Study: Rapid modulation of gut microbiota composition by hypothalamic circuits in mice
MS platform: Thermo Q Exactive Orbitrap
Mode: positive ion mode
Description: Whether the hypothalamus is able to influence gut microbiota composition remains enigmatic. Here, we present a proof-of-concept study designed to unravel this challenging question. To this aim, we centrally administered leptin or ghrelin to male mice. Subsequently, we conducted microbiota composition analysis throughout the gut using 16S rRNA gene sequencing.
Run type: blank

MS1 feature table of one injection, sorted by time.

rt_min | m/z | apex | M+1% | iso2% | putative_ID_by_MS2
0.27 | 81.0448 | 1.2e7 | 6 | - | C4H5N2+
0.32 | 83.0604 | 5.6e7 | 5 | - |
0.32 | 105.0423 | 9.1e5 | - | - |
0.38 | 132.1018 | 4.1e6 | - | - |
0.43 | 81.0448 | 1.5e7 | 4 | - | C4H5N2+
0.43 | 114.0662 | 7.4e6 | - | - |
0.43 | 105.0423 | 9.4e5 | - | - |
0.43 | 104.0705 | 6.2e5 | - | - |
0.76 | 81.0448 | 1.5e7 | - | - | C4H5N2+
0.76 | 95.0603 | 7.0e6 | - | - | C5H7N2+
0.76 | 151.0614 | 2.1e6 | - | - | C6H7N4O+
0.81 | 108.0682 | 5.9e5 | - | - |
0.92 | 228.1956 | 6.6e6 | 13 | - | C13H26NO2+
0.92 | 244.1905 | 5.6e6 | - | - | C13H26NO3+
0.92 | 294.2271 | 6.5e5 | - | - |
0.92 | 354.3362 | 6.1e5 | - | - |
0.92 | 95.0855 | 5.9e5 | - | - |
0.98 | 83.0604 | 1.0e8 | 5 | - |
0.98 | 224.1855 | 5.7e6 | - | - | C10H26NO4+
0.98 | 171.1491 | 3.5e6 | 9 | - |
0.98 | 179.0637 | 2.9e6 | - | - | C9H11N2S+
0.98 | 168.1018 | 1.5e6 | 11 | - | C9H14NO2+
0.98 | 180.1382 | 7.4e5 | - | - | C11H18NO+
0.98 | 212.1280 | 7.2e5 | 11 | - |
0.98 | 102.0913 | 6.0e5 | - | - | C5H12NO+
1.03 | 140.1070 | 4.3e6 | - | - | C8H14NO+
1.03 | 151.0614 | 3.8e6 | - | - |
1.03 | 195.1227 | 3.4e6 | - | - |
1.03 | 224.1643 | 2.5e6 | - | - | C13H22NO2+
1.03 | 130.1590 | 2.4e6 | - | - |
1.03 | 256.1751 | 1.5e6 | - | - | C10H22O6 [M+NH4]+
1.03 | 64.0160 | 1.3e6 | - | - |
1.03 | 226.1435 | 1.3e6 | 10 | - |
1.03 | 105.0423 | 1.2e6 | - | - |
1.03 | 137.0458 | 1.1e6 | - | - | C5H5N4O+
1.03 | 239.1486 | 1.0e6 | - | - |
1.03 | 60.0447 | 9.6e5 | - | - |
1.03 | 300.2013 | 8.8e5 | 12 | - |
1.03 | 84.0574 | 7.7e5 | - | - |
1.03 | 83.0579 | 7.3e5 | - | - |
1.03 | 130.0499 | 7.1e5 | - | - |
1.03 | 184.1332 | 6.0e5 | - | - |
1.03 | 344.2273 | 5.6e5 | 15 | - |
1.08 | 210.1487 | 8.5e6 | 13 | 15 | C12H20NO2+
1.08 | 170.1174 | 1.3e6 | 9 | 4 | C9H16NO2+
1.08 | 151.0965 | 1.1e6 | - | - |
1.08 | 168.1229 | 8.3e5 | - | - |
1.08 | 208.1331 | 6.5e5 | 23 | - | C12H18NO2+
1.08 | 123.0552 | 6.1e5 | - | - | C6H7N2O+
1.14 | 152.1070 | 1.3e8 | 10 | - |
1.14 | 192.1381 | 1.5e6 | 11 | - |
1.14 | 138.0913 | 6.6e5 | - | - |
1.14 | 136.1121 | 6.3e5 | - | - | C9H14N+
1.14 | 202.1225 | 5.6e5 | - | - |
1.19 | 114.0662 | 7.6e6 | 4 | 28 | C4H8N3O+
1.19 | 90.0549 | 3.6e6 | - | - |
1.19 | 176.1069 | 1.4e6 | - | - | C11H14NO+
1.19 | 74.0964 | 1.1e6 | - | - |
1.25 | 132.1019 | 4.8e6 | - | - | C6H14NO2+
1.25 | 130.0863 | 3.4e6 | - | - | C6H12NO2+
1.25 | 244.1905 | 2.1e6 | - | - | C13H26NO3+
1.25 | 182.1175 | 1.1e6 | - | - | C10H16NO2+
1.25 | 86.0600 | 9.1e5 | - | - | C4H8NO+
1.25 | 128.1069 | 7.9e5 | - | - |
1.25 | 123.0552 | 7.4e5 | - | - | C6H7N2O+
1.25 | 226.1800 | 6.3e5 | - | - | C13H24NO2+
1.25 | 88.0757 | 6.3e5 | - | - |
1.30 | 114.0913 | 2.3e6 | - | - |
1.30 | 158.0964 | 9.1e5 | - | - | C11H12N+
1.36 | 83.0604 | 3.7e7 | - | - |
1.41 | 195.1227 | 3.3e6 | 8 | - |
1.41 | 151.0614 | 2.9e6 | - | - | C6H7N4O+
1.41 | 212.1491 | 1.4e6 | 8 | - |
1.41 | 217.1045 | 1.0e6 | - | - |
1.41 | 104.0705 | 6.7e5 | - | - |
1.46 | 83.0604 | 6.1e7 | - | - |
1.46 | 81.0448 | 1.6e7 | - | - | C4H5N2+
1.46 | 95.0603 | 7.5e6 | 6 | - | C5H7N2+
1.46 | 140.1069 | 5.6e6 | - | - | C8H14NO+
1.46 | 144.9821 | 4.2e6 | - | - |
1.46 | 151.0964 | 2.4e6 | - | - |
1.46 | 84.0807 | 2.2e6 | - | - |
1.46 | 168.1230 | 1.8e6 | - | - |
1.46 | 256.1751 | 1.8e6 | 12 | - | C10H22O6 [M+NH4]+
1.46 | 173.0784 | 1.4e6 | - | - |
1.46 | 239.1486 | 1.1e6 | 11 | - | C10H23O6+
1.46 | 184.1332 | 8.0e5 | - | - | C10H18NO2+
1.46 | 72.0808 | 6.6e5 | - | - |
1.52 | 123.0552 | 5.7e6 | 7 | - |
1.52 | 185.1284 | 1.8e6 | - | - |
1.52 | 300.2013 | 1.8e6 | 13 | - |
1.52 | 112.0757 | 1.1e6 | - | - |
1.58 | 344.2274 | 1.0e6 | 14 | - |
1.63 | 152.1070 | 1.0e7 | 10 | - | C9H14NO+
1.63 | 116.0706 | 1.7e6 | - | - | C5H10NO2+
1.63 | 388.2537 | 6.8e5 | 15 | - |
1.63 | 170.1174 | 6.7e5 | 10 | - | C9H16NO2+
1.74 | 139.0502 | 1.0e7 | - | - |
1.74 | 121.0396 | 3.1e6 | - | - | C6H5N2O+
2.01 | 105.0424 | 9.9e5 | - | - |
